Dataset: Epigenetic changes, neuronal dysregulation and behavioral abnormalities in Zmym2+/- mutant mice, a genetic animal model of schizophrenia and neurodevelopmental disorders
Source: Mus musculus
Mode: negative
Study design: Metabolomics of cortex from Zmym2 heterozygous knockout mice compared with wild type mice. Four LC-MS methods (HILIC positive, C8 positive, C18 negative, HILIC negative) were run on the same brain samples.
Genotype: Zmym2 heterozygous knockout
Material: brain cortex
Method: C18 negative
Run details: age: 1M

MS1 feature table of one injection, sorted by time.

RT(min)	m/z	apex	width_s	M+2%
8.31	109.004	1.6e6	2	-
8.31	122.976	9.7e5	12	-
8.32	89.024	1.4e6	6	-
8.33	305.082	6.5e5	3	-
8.35	146.962	3.2e5	5	-
8.36	140.986	5.7e5	2	-
8.36	109.004	1.5e6	3	-
8.37	129.976	5.8e5	6	-
8.37	146.962	3.3e5	6	-
8.39	140.986	6.1e5	2	-
8.39	129.976	5.2e5	4	-
8.40	87.925	5.5e5	21	-
8.42	109.004	1.6e6	3	-
8.42	88.988	6.6e5	8	-
8.42	140.986	6.0e5	2	-
8.43	435.236	5.6e5	3	-
8.43	235.134	4.4e5	3	-
8.43	349.238	7.7e5	3	-
8.43	331.227	3.9e5	3	-
8.45	89.024	1.5e6	8	-
8.45	385.092	2.6e6	5	4
8.45	109.004	1.7e6	7	-
8.45	140.986	6.0e5	8	-
8.46	122.976	9.9e5	11	-
8.46	88.988	5.9e5	2	-
8.47	98.956	6.7e5	42	-
8.49	150.963	3.7e5	299	-
8.52	117.019	3.8e5	7	-
8.57	109.004	1.5e6	2	-
8.59	140.986	5.1e5	4	-
8.63	387.286	7.4e5	3	-
8.63	315.181	1.3e6	5	-
8.65	122.976	1.0e6	5	-
8.65	87.925	5.5e5	4	-
8.65	117.019	3.6e5	6	-
8.66	88.988	5.6e5	3	-
8.67	117.929	7.6e5	39	-
8.69	109.004	1.8e6	7	-
8.69	122.976	9.1e5	5	-
8.70	281.142	2.7e6	4	4
8.72	243.160	2.0e6	5	-
8.72	140.986	5.2e5	2	-
8.77	87.925	5.0e5	5	-
8.78	140.986	5.7e5	3	-
8.78	514.283	6.4e5	3	-
8.80	117.929	7.3e5	2	-
8.81	122.976	9.6e5	4	-
8.81	481.041	8.3e5	3	7
8.81	140.986	5.3e5	1	-
8.82	87.925	4.9e5	4	-
8.83	117.929	6.7e5	2	-
8.83	140.986	5.2e5	3	-
8.87	114.934	3.4e5	242	-
8.87	88.988	5.4e5	13	-
8.87	140.986	5.3e5	2	-
8.89	270.207	5.7e5	3	-
8.90	122.976	9.5e5	6	-
8.91	140.986	5.2e5	2	-
8.94	281.142	2.3e6	5	5
8.95	88.988	5.0e5	3	-
8.96	122.976	9.7e5	2	-
8.97	89.024	1.4e6	18	-
8.99	122.976	9.2e5	2	-
8.99	98.956	6.2e5	14	-
8.99	88.988	4.9e5	3	-
9.03	122.976	9.4e5	4	-
9.03	140.986	5.3e5	2	-
9.03	87.925	5.0e5	13	-
9.03	117.019	3.9e5	27	-
9.04	129.976	5.9e5	50	-
9.04	88.988	5.3e5	2	-
9.06	229.180	5.5e5	5	-
9.07	122.976	9.2e5	3	-
9.07	88.988	5.3e5	2	-
9.11	325.202	1.2e6	3	2
9.11	140.986	5.0e5	4	-
9.11	122.976	8.9e5	3	-
9.14	279.127	3.5e5	5	-
9.15	281.142	1.5e6	5	5
9.17	87.925	5.0e5	9	-
9.19	122.976	8.9e5	2	-
9.21	122.976	8.8e5	2	-
9.21	140.986	4.9e5	5	-
9.27	109.004	2.0e6	35	-
9.27	117.929	7.5e5	34	-
9.27	117.019	3.8e5	5	-
9.29	87.925	4.7e5	9	-
9.30	140.986	5.3e5	5	-
9.33	293.176	1.1e6	6	-
9.33	122.976	9.4e5	2	-
9.33	98.956	5.9e5	28	-
9.36	117.019	3.4e5	3	-
9.36	89.024	1.4e6	14	-
9.36	122.976	8.3e5	2	-
9.37	140.986	4.7e5	2	-
9.40	122.976	9.3e5	2	-
9.40	117.019	3.5e5	3	-
9.40	109.004	2.1e6	7	-
9.40	140.986	5.1e5	4	-
9.41	281.142	1.6e6	5	5
9.43	109.004	1.9e6	2	-
9.44	257.176	2.0e6	3	2
9.44	89.024	1.3e6	8	-
9.44	122.000	3.7e5	74	-
9.45	117.929	7.4e5	5	-
9.46	279.127	4.1e5	5	-
9.47	122.976	9.3e5	6	-
9.47	114.934	3.5e5	42	-
9.48	140.986	4.7e5	2	-
9.49	88.988	4.6e5	27	-
9.50	87.925	4.3e5	15	-
9.50	140.986	4.5e5	3	-
9.52	122.976	9.3e5	2	-
9.56	122.976	9.3e5	3	-
9.56	129.976	6.2e5	22	-
9.57	140.986	4.8e5	5	-
9.58	117.019	3.7e5	3	-
9.60	309.170	1.5e6	7	2
9.60	117.929	7.7e5	13	-
9.61	122.000	3.9e5	21	-
9.64	140.986	4.8e5	4	-
9.64	87.925	3.9e5	75	-
9.68	122.976	9.0e5	2	-
9.68	279.127	3.3e5	6	-
9.70	122.976	9.5e5	1	-
9.71	140.986	4.9e5	3	-
9.71	117.019	4.0e5	8	-
9.71	233.118	4.6e5	3	-
9.71	415.210	3.8e5	3	-
9.72	329.212	6.9e5	3	4
9.72	189.128	4.3e5	3	-
9.72	122.976	9.0e5	2	-
9.72	117.019	3.6e5	3	-
9.77	281.142	1.5e6	5	5
9.77	117.019	3.5e5	4	-
9.80	140.986	4.5e5	4	-
9.81	122.976	9.2e5	5	-
9.83	243.196	2.2e6	4	-
9.84	122.976	9.1e5	2	-
9.85	195.139	4.1e5	9	-
9.86	98.956	4.9e5	28	-
9.86	239.129	4.5e5	9	-
9.86	121.999	4.1e5	7	-
9.88	140.986	4.8e5	3	-
9.88	287.222	3.8e5	3	-
9.89	122.976	9.1e5	3	-
9.94	140.986	4.2e5	6	-
9.94	343.212	1.4e6	3	3
9.97	512.298	3.4e5	3	-
9.97	415.317	5.0e5	3	4
9.98	89.024	1.2e6	11	-
9.98	117.929	8.3e5	24	-
9.98	121.999	4.4e5	3	-
9.98	88.988	4.0e5	5	-
9.98	118.918	1.3e6	69	-
9.99	122.976	9.1e5	3	-
9.99	243.899	6.7e5	172	-
9.99	140.986	4.3e5	3	-
9.99	121.999	4.1e5	4	-
9.99	117.019	3.7e5	305	-
10.04	140.986	3.9e5	1	-
10.04	114.934	3.7e5	21	-
10.06	122.976	8.7e5	4	-
10.08	194.082	2.1e6	6	-
10.08	89.024	1.2e6	8	-
10.08	88.988	4.9e5	77	-
10.08	121.999	4.6e5	2	-
10.08	140.986	4.2e5	2	-
10.09	118.918	1.2e6	3	-
10.09	241.181	3.5e5	4	-
10.10	114.934	3.7e5	5	-
10.12	122.976	8.8e5	1	-
10.14	271.191	2.0e6	3	2
10.15	122.976	8.6e5	2	-
10.15	140.986	4.0e5	2	-
10.16	114.934	3.7e5	6	-
10.17	122.976	9.3e5	2	-
10.17	121.999	4.2e5	8	-
10.18	117.929	8.7e5	7	-
10.18	98.956	4.5e5	88	-
10.18	215.165	3.4e5	4	-
10.20	281.142	1.5e6	6	5
10.22	512.298	1.1e6	3	5
10.24	122.976	9.1e5	3	-
10.24	121.999	4.3e5	2	-
10.25	140.986	4.0e5	6	-
10.25	393.249	3.7e5	3	-
10.26	114.934	3.7e5	3	-
10.27	89.024	1.2e6	7	-
10.30	140.986	4.4e5	3	-
10.30	266.103	1.2e6	4	-
10.30	122.976	9.5e5	6	-
10.30	129.976	6.1e5	79	-
10.30	122.000	4.5e5	9	-
10.34	118.918	1.4e6	14	-
10.34	117.929	8.6e5	1	-
10.38	117.929	8.9e5	2	-
10.38	114.934	4.1e5	8	-
10.38	140.986	4.0e5	2	-
10.40	538.314	5.6e5	3	6
10.40	89.024	1.1e6	7	-
10.41	117.929	8.9e5	2	-
10.41	122.976	9.0e5	4	-
10.42	118.918	1.4e6	6	-
10.43	121.999	4.2e5	3	-
10.43	114.934	4.2e5	3	-
10.45	263.165	4.0e5	4	-
10.47	117.929	1.0e6	4	-
10.47	140.986	4.0e5	2	-
10.50	114.934	4.0e5	3	-
10.50	117.929	9.4e5	3	-
10.50	89.024	1.0e6	2	-
10.50	121.999	4.9e5	2	-
10.51	122.976	8.7e5	4	-
10.53	114.934	4.2e5	2	-
10.55	140.986	3.8e5	4	-
10.57	117.929	1.0e6	2	-
10.57	122.976	9.3e5	3	-
10.57	114.934	4.7e5	2	-
10.57	89.024	1.1e6	9	-
10.59	118.918	1.6e6	9	-
10.59	112.986	1.3e6	26	-
10.59	450.262	9.3e5	3	-
10.59	122.976	9.0e5	3	-
10.59	188.971	7.6e5	274	-
10.59	257.212	6.7e5	3	-
10.59	121.999	5.6e5	2	-
10.59	114.934	4.5e5	2	-
10.59	279.196	2.2e6	3	2
10.59	117.929	1.0e6	4	-
10.59	140.986	3.9e5	2	-
10.60	485.144	6.3e5	3	5
10.63	538.314	1.9e6	3	5
10.64	140.986	3.6e5	2	-
10.64	114.934	4.4e5	2	-
10.68	122.976	8.6e5	4	-
10.69	140.986	3.8e5	3	-
10.70	114.934	4.4e5	4	-
10.70	117.929	1.0e6	4	-
10.71	121.999	4.5e5	7	-
10.71	315.254	1.1e6	3	-
10.72	117.929	1.0e6	2	-
10.73	140.986	3.6e5	2	-
10.74	121.999	4.4e5	2	-
10.75	117.929	1.1e6	2	-
10.75	89.024	1.0e6	6	-
10.75	114.934	4.7e5	3	-
10.75	122.976	9.2e5	3	-
10.75	121.999	4.6e5	3	-
10.79	117.929	9.9e5	2	-
10.79	114.934	4.7e5	3	-
10.80	121.999	4.4e5	1	-
10.82	117.929	1.1e6	3	-
10.83	285.207	1.5e6	3	2
10.84	122.976	8.1e5	3	-
10.84	117.929	1.2e6	1	-
10.85	89.024	1.0e6	2	-
10.85	114.934	4.9e5	2	-
10.86	140.986	3.4e5	3	-
10.87	121.999	4.5e5	4	-
10.87	122.976	8.8e5	2	-
10.87	281.142	1.3e6	6	-
10.87	89.024	1.1e6	2	-
10.89	564.329	5.5e5	3	7
10.89	117.929	1.3e6	1	-
10.89	592.264	8.6e5	3	7
10.89	526.314	6.1e5	3	-
10.89	609.255	3.9e5	3	-
10.89	171.139	3.8e5	4	-
10.90	122.976	8.7e5	2	-
10.90	114.934	5.3e5	5	-
10.90	568.265	5.2e5	3	5
10.90	121.999	5.5e5	3	-
10.90	315.253	4.9e5	3	-
10.91	277.180	2.2e6	3	2
10.92	122.976	8.8e5	5	-
10.93	629.319	3.4e5	3	-
10.94	140.986	3.8e5	8	-
10.94	89.024	9.9e5	2	-
10.94	121.999	4.9e5	1	-
10.95	656.317	3.8e5	3	-
10.95	605.320	6.5e5	3	7
10.96	117.929	1.3e6	4	-
10.96	114.934	5.4e5	2	-
10.96	279.160	3.8e5	3	-
10.99	129.976	5.1e5	3	-
11.00	315.254	9.4e5	3	-
11.01	114.934	5.2e5	3	-
11.01	117.929	1.2e6	3	-
11.01	122.976	8.1e5	2	-
11.01	140.986	3.2e5	1	-
11.03	89.024	1.0e6	6	-
11.03	140.986	3.5e5	2	-
11.04	117.929	1.2e6	1	-
11.05	114.934	5.2e5	1	-
11.05	476.277	1.2e6	3	5
11.06	118.918	1.6e6	27	-
11.06	609.254	1.5e6	3	7
11.06	622.244	1.2e6	3	8
11.06	122.976	1.0e6	4	-
11.06	121.999	6.5e5	12	-
11.06	660.252	5.4e5	3	9
11.06	582.235	4.4e5	3	34
11.06	624.202	1.2e6	3	16
11.06	644.226	5.5e5	3	9
11.07	117.929	1.2e6	1	-
11.07	318.011	5.3e5	5	-
11.08	202.941	4.0e5	277	-
11.08	140.986	3.9e5	7	-
11.08	118.918	1.6e6	1	-
11.08	636.253	3.7e5	4	-
11.09	568.264	1.7e6	3	5
11.09	585.254	6.4e5	3	-
11.09	598.244	5.3e5	3	-
11.09	600.202	4.6e5	3	17
11.11	564.329	2.2e6	3	6
11.11	629.319	9.2e5	3	7
11.11	680.317	5.3e5	3	9
11.11	626.345	3.5e5	3	-
11.12	602.301	3.3e5	3	32
11.12	114.934	6.0e5	5	-
11.13	117.929	1.3e6	5	-
11.13	89.024	1.0e6	9	-
11.14	656.317	6.8e5	3	-
11.14	605.319	1.1e6	3	7
11.14	578.301	4.5e5	3	34
11.14	602.345	4.3e5	3	-
11.14	640.291	3.9e5	3	-
11.15	528.308	4.0e5	3	-
11.16	118.918	2.0e6	7	-
11.16	117.929	1.4e6	2	-
11.16	122.976	1.0e6	4	-
11.16	114.934	6.9e5	3	-
11.16	493.865	4.2e5	3	43
11.17	320.901	8.1e5	3	19
11.17	432.867	7.9e5	3	29
11.17	478.872	7.5e5	4	24
11.17	428.873	2.4e6	4	-
11.17	316.907	1.2e6	4	-
11.17	472.881	1.1e6	3	-
11.17	491.868	4.9e5	3	-
11.17	464.849	3.8e5	4	97
11.17	474.878	2.1e6	4	82
11.17	430.870	1.9e6	3	-
11.17	318.904	1.6e6	4	-
11.17	426.876	1.2e6	4	-
11.17	122.976	8.7e5	7	-
11.17	280.930	3.3e5	4	-
11.19	129.976	5.4e5	20	-
11.19	121.999	5.2e5	2	-
11.22	118.918	1.7e6	8	-
11.22	271.227	6.5e5	3	-
11.22	121.999	5.0e5	2	-
11.23	291.160	1.4e6	3	2
11.23	371.243	5.1e5	3	-
11.25	89.024	1.0e6	4	-
11.27	277.144	5.0e5	3	-
11.30	121.999	5.1e5	4	-
11.30	117.929	1.4e6	8	-
11.30	114.934	6.3e5	7	-
11.30	584.319	4.0e5	3	-
11.30	625.307	3.3e5	3	-
11.31	557.320	3.1e6	3	5
11.31	608.317	1.6e6	3	6
11.31	530.301	1.2e6	3	29
11.31	554.345	1.1e6	3	7
11.31	122.976	1.0e6	2	-
11.31	89.024	9.9e5	3	-
11.31	592.291	9.9e5	3	5
11.31	612.260	7.0e5	3	13
11.31	480.308	1.0e6	3	-
11.33	271.227	1.1e6	5	-
11.33	122.976	8.9e5	3	-
11.35	313.181	5.5e5	3	-
11.35	129.976	4.8e5	2	-
11.36	121.999	5.2e5	2	-
11.37	114.934	6.0e5	2	-
11.38	122.976	8.5e5	1	-
11.38	117.929	1.4e6	5	-
11.39	271.992	1.8e6	4	107
11.39	114.934	6.3e5	1	-
11.39	129.976	5.6e5	6	-
11.39	526.293	7.1e5	3	-
11.39	106.041	4.0e5	1	-
11.40	122.976	8.2e5	1	-
11.41	114.934	6.4e5	1	-
11.42	121.999	6.2e5	2	-
11.42	140.986	3.4e5	1	-
11.42	227.007	8.5e5	3	100
11.42	122.976	8.5e5	1	-
11.42	460.283	3.6e5	3	-
11.45	140.986	4.0e5	2	-
11.45	118.918	1.8e6	10	-
11.45	117.929	1.7e6	9	-
11.45	112.986	1.2e6	43	-
11.45	89.024	9.8e5	10	-
11.45	122.000	6.8e5	4	-
11.45	118.927	3.4e5	31	-
11.46	114.934	6.8e5	3	-
11.50	122.976	8.9e5	4	-
